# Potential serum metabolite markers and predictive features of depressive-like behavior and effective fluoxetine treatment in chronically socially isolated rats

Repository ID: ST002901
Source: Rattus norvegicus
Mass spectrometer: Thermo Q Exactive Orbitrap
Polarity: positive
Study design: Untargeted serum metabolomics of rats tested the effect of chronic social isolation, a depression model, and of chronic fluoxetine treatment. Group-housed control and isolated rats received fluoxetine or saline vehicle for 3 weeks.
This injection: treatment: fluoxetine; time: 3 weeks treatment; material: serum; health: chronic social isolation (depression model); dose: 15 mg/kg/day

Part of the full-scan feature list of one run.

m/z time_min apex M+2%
123.0853 11.11 1.1e6 -
442.1696 11.11 4.1e5 -
138.0546 11.11 3.3e5 -
88.0391 11.11 3.2e5 -
195.1223 11.11 1.5e5 -
204.1226 11.11 1.2e5 -
88.1119 11.11 1.1e5 -
142.1225 11.11 7.3e4 -
146.1651 11.11 6.3e4 -
222.0852 11.11 5.8e4 -
171.0760 11.17 1.5e6 -
148.0965 11.17 1.1e6 -
163.9774 11.17 9.6e5 -
198.0868 11.17 9.2e5 -
161.0917 11.17 6.3e5 -
72.0807 11.17 6.0e5 -
130.0495 11.17 5.9e5 -
173.0918 11.17 5.0e5 -
125.0151 11.17 4.9e5 -
166.0858 11.17 3.7e5 -
102.0547 11.17 3.3e5 -
189.0997 11.17 2.1e5 -
220.0883 11.17 1.7e5 -
149.0178 11.17 1.6e5 -
101.0166 11.17 1.5e5 -
168.0384 11.17 1.4e5 -
342.3355 11.17 1.3e5 -
151.0835 11.17 1.1e5 -
125.1072 11.17 9.6e4 -
181.0588 11.17 9.5e4 -
133.0611 11.17 9.2e4 -
153.0656 11.17 7.6e4 -
132.0555 11.17 7.1e4 -
284.3303 11.17 4.5e4 -
86.0598 11.22 1.2e6 -
70.0651 11.22 6.2e5 -
84.0807 11.22 6.1e5 -
114.0548 11.22 5.6e5 -
809.4520 11.22 4.9e5 -
144.0652 11.22 3.2e5 -
68.0495 11.22 3.2e5 -
129.1020 11.22 1.7e5 -
201.1229 11.22 1.7e5 -
227.1380 11.22 9.6e4 -
328.3198 11.22 9.0e4 -
174.0870 11.22 8.3e4 -
160.0965 11.22 5.7e4 -
122.0810 11.22 5.5e4 -
67.0291 11.22 4.9e4 -
199.1801 11.22 4.2e4 -
245.0795 11.27 1.4e6 -
496.3385 11.27 1.1e6 -
162.0757 11.27 7.5e5 -
217.1179 11.27 7.4e5 -
213.1229 11.27 6.8e5 -
79.9896 11.27 5.9e5 -
146.0809 11.27 5.7e5 -
524.3697 11.27 5.4e5 -
520.3386 11.27 5.2e5 -
84.0443 11.27 4.6e5 -
112.0755 11.27 4.3e5 -
544.3384 11.27 3.5e5 -
125.0709 11.27 3.1e5 -
98.0598 11.27 2.7e5 -
212.0946 11.27 2.2e5 -
815.6964 11.27 1.5e5 -
83.0667 11.27 1.1e5 -
782.5653 11.27 1.1e5 -
278.1228 11.27 9.8e4 -
760.5788 11.27 9.4e4 -
344.1330 11.27 7.5e4 -
703.5719 11.27 5.5e4 -
132.0702 11.33 4.9e5 -
75.0633 11.33 4.4e5 -
546.3519 11.33 1.2e5 -
160.0754 11.33 9.9e4 -
169.9855 11.38 6.1e5 -
177.0744 11.44 6.3e5 -
226.9395 11.49 1.5e6 -
105.0385 11.49 1.1e6 -
90.9733 11.49 8.9e5 -
771.3511 11.49 8.0e5 -
675.8762 11.49 5.6e5 -
158.9568 11.49 5.4e5 -
105.0374 11.49 4.8e5 -
158.9547 11.49 2.6e5 -
744.3659 11.49 2.4e5 -
180.0992 11.49 1.8e5 -
176.0656 11.49 1.0e5 -
716.8775 11.54 1.5e6 -
784.8643 11.54 1.3e6 -
62.9864 11.54 1.2e6 -
106.0392 11.54 1.2e6 -
805.3446 11.54 1.1e6 -
777.8571 11.54 1.1e6 -
65.0129 11.54 9.7e5 -
703.3635 11.54 9.6e5 -
737.3571 11.54 8.9e5 -
709.8700 11.54 8.7e5 -
743.8636 11.54 8.1e5 -
852.8515 11.54 7.7e5 -
839.3374 11.54 7.1e5 -
64.0186 11.54 6.8e5 -
873.3310 11.54 6.1e5 -
845.8434 11.54 5.8e5 -
474.9393 11.54 5.6e5 -
78.0946 11.54 5.6e5 -
406.9517 11.54 5.0e5 -
601.3827 11.54 4.7e5 -
879.8369 11.54 4.2e5 -
607.8887 11.54 3.7e5 -
82.0262 11.54 3.5e5 -
85.6488 11.54 3.5e5 -
610.9132 11.54 3.0e5 -
146.0186 11.54 3.0e5 -
812.3512 11.54 2.6e5 -
176.0292 11.54 2.5e5 -
567.3890 11.54 2.4e5 -
93.2030 11.54 2.0e5 -
152.0698 11.54 2.0e5 -
202.9900 11.54 1.9e5 -
90.7300 11.54 1.9e5 -
814.8755 11.54 1.9e5 -
107.7267 11.54 1.8e5 -
826.8570 11.54 1.7e5 -
132.9870 11.54 1.4e5 -
162.0499 11.54 1.3e5 -
124.7235 11.54 1.3e5 -
160.0342 11.54 1.2e5 -
73.7333 11.54 1.1e5 -
291.1658 11.54 1.1e5 -
458.9442 11.54 1.1e5 -
730.8910 11.54 8.6e4 -
140.0679 11.60 1.2e6 -
104.9922 11.60 1.2e6 -
811.8498 11.60 9.6e5 -
641.8823 11.60 7.7e5 -
110.0268 11.60 7.6e5 -
635.3766 11.60 7.4e5 -
90.9795 11.60 7.3e5 -
669.3703 11.60 6.8e5 -
532.8939 11.60 6.2e5 -
173.0782 11.60 4.5e5 -
158.9707 11.60 4.5e5 -
217.1043 11.60 4.2e5 -
542.9268 11.60 4.1e5 -
338.9642 11.60 3.3e5 -
64.0099 11.60 3.3e5 -
573.8948 11.60 3.0e5 -
178.0447 11.60 2.7e5 -
846.3450 11.60 2.3e5 -
64.0220 11.60 2.2e5 -
184.0942 11.60 2.2e5 -
105.0299 11.60 2.0e5 -
792.8606 11.60 1.5e5 -
242.9250 11.60 1.4e5 -
133.0000 11.60 1.4e5 -
676.3773 11.60 1.3e5 -
64.0288 11.60 1.2e5 -
420.8836 11.60 1.1e5 -
83.0214 11.60 8.5e4 -
284.9925 11.60 8.3e4 -
250.1773 11.60 7.2e4 -
90.9797 11.65 4.7e5 -
678.8998 11.65 2.8e5 -
64.0028 11.65 1.5e5 -
64.0302 11.65 1.2e5 -
485.9551 11.71 1.5e6 -
64.0177 11.71 1.3e6 -
553.9422 11.71 1.1e6 -
621.9295 11.71 9.1e5 -
689.9168 11.71 6.4e5 -
757.9041 11.71 6.3e5 -
260.0113 11.71 3.1e5 -
226.9465 11.76 1.2e6 -
151.0476 11.76 8.6e5 -
130.0629 11.76 4.6e5 -
105.0476 11.76 2.7e5 -
365.1045 11.76 1.8e5 -
105.0486 11.76 1.6e5 -
217.1293 11.76 1.2e5 -
80.9478 11.76 7.5e4 -
83.0399 11.76 6.8e4 -
139.1189 11.81 2.3e5 -
110.0198 11.81 2.1e5 -
372.8805 11.81 1.7e5 -
90.9826 11.81 1.5e5 -
215.1251 11.81 7.0e4 -
239.0133 11.81 6.2e4 -
74.0963 11.87 8.8e5 -
863.9588 11.87 8.5e5 -
874.9499 11.87 7.5e5 -
885.9403 11.87 7.1e5 -
852.9677 11.87 6.1e5 -
90.9736 11.87 4.8e5 -
216.9223 11.87 1.9e5 -
176.1280 11.87 1.9e5 -
181.0081 11.87 7.9e4 -
235.0660 11.92 6.3e5 -
83.0686 11.92 1.4e5 -
